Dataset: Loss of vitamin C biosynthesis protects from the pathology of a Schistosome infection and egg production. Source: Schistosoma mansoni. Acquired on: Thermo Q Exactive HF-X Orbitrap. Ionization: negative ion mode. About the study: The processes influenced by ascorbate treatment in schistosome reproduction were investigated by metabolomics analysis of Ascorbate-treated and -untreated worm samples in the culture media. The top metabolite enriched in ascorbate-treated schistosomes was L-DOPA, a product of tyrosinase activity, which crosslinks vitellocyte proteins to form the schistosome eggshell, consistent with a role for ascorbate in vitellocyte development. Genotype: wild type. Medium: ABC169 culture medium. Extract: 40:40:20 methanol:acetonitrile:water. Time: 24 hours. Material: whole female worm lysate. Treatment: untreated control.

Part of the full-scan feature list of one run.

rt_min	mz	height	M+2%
8.08	275.102	1.5e5	-
8.08	244.059	1.5e5	-
8.08	100.986	1.4e5	-
8.08	122.985	1.3e5	-
8.08	272.054	1.2e5	-
8.10	296.086	5.2e5	-
8.10	256.094	3.4e5	-
8.10	303.083	2.7e5	-
8.10	312.060	2.0e5	-
8.10	212.104	1.6e5	-
8.10	181.062	1.1e5	-
8.10	158.970	1.1e5	-
8.10	423.112	1.1e5	-
8.10	255.039	1.0e5	-
8.12	218.067	9.6e5	-
8.12	328.115	4.7e5	-
8.12	664.118	3.8e5	-
8.12	347.053	2.9e5	-
8.12	483.133	2.2e5	-
8.12	428.059	2.0e5	-
8.12	225.406	1.9e5	-
8.12	155.083	1.5e5	-
8.12	244.102	1.1e5	-
8.14	474.146	1.4e6	-
8.14	307.115	7.2e5	-
8.14	688.172	4.1e5	-
8.14	559.199	2.6e5	-
8.14	424.033	2.1e5	-
8.14	653.139	2.1e5	-
8.14	245.078	1.9e5	-
8.14	137.967	1.2e5	-
8.14	255.225	1.2e5	-
8.16	453.101	1.6e6	-
8.16	404.105	5.4e5	-
8.16	437.097	4.5e5	-
8.16	288.066	3.4e5	-
8.16	404.113	2.6e5	-
8.16	369.987	1.7e5	-
8.16	531.078	1.6e5	-
8.16	193.035	1.5e5	-
